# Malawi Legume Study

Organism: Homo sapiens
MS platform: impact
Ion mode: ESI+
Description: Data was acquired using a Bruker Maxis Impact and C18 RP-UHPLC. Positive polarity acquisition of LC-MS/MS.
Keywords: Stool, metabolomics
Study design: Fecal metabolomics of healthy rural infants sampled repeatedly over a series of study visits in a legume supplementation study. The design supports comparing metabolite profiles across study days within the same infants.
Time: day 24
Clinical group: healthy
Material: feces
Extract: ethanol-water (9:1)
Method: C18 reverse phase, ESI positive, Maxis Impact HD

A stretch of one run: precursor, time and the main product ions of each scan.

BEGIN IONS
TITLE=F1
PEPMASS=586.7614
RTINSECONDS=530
81.0311 69
99.0432 45
117.0906 100
157.1012 76
175.1305 71
195.9718 40
211.1354 36
215.1481 92
233.1736 38
244.1668 83
247.8317 53
286.8675 42
314.9780 31
389.2553 36
END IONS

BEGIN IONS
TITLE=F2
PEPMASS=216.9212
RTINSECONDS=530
80.9443 100
115.0586 64
160.0754 61
171.0892 80
174.1021 48
200.9227 43
END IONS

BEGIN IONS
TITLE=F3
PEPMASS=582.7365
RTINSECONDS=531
81.0313 59
87.0435 68
117.0891 100
175.1286 41
184.8918 32
186.1244 35
215.1467 35
244.1687 31
263.9547 30
273.1705 23
273.1913 37
308.1587 25
331.2267 25
559.3681 28
END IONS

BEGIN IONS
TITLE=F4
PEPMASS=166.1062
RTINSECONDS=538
83.0608 8
107.0589 6
124.0872 100
125.0797 8
148.0831 6
149.0718 7
END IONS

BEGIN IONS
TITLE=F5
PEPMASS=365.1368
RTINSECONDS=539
90.9753 29
158.9655 27
163.0355 9
184.8877 46
215.0920 12
221.0553 7
221.1085 8
226.9621 15
233.0332 8
277.1539 8
295.1138 11
301.1481 7
363.2434 13
365.1364 100
END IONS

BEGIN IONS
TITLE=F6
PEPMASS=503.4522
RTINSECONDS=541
168.0312 55
184.8900 100
185.8879 60
219.1733 37
254.8693 46
318.8822 48
359.2156 40
372.9772 40
414.7748 60
457.2754 45
475.7907 48
501.3338 78
501.3900 90
501.8258 48
END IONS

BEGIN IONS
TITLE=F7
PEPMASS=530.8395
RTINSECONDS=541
87.0432 10
195.9391 16
195.9737 10
197.0830 10
221.9790 12
226.9529 100
365.0216 12
366.1650 11
371.0777 10
384.1825 12
394.0964 10
441.9835 10
446.8030 10
530.8394 24
END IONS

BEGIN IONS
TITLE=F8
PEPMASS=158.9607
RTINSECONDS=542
90.9757 100
91.9702 6
132.0791 5
134.0943 6
135.9544 4
END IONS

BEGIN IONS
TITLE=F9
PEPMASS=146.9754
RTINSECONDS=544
80.9479 6
123.9639 100
133.9580 4
144.0836 4
146.9790 25
END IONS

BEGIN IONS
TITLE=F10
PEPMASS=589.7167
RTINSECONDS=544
587.5471 100
589.7228 9
END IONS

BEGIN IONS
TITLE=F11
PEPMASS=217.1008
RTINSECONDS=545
80.9480 100
120.0783 18
158.0551 28
161.1098 18
175.1215 35
177.1125 18
198.1355 28
END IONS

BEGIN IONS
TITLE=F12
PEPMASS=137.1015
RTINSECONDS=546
91.9139 62
96.0775 100
97.0741 73
105.0445 50
END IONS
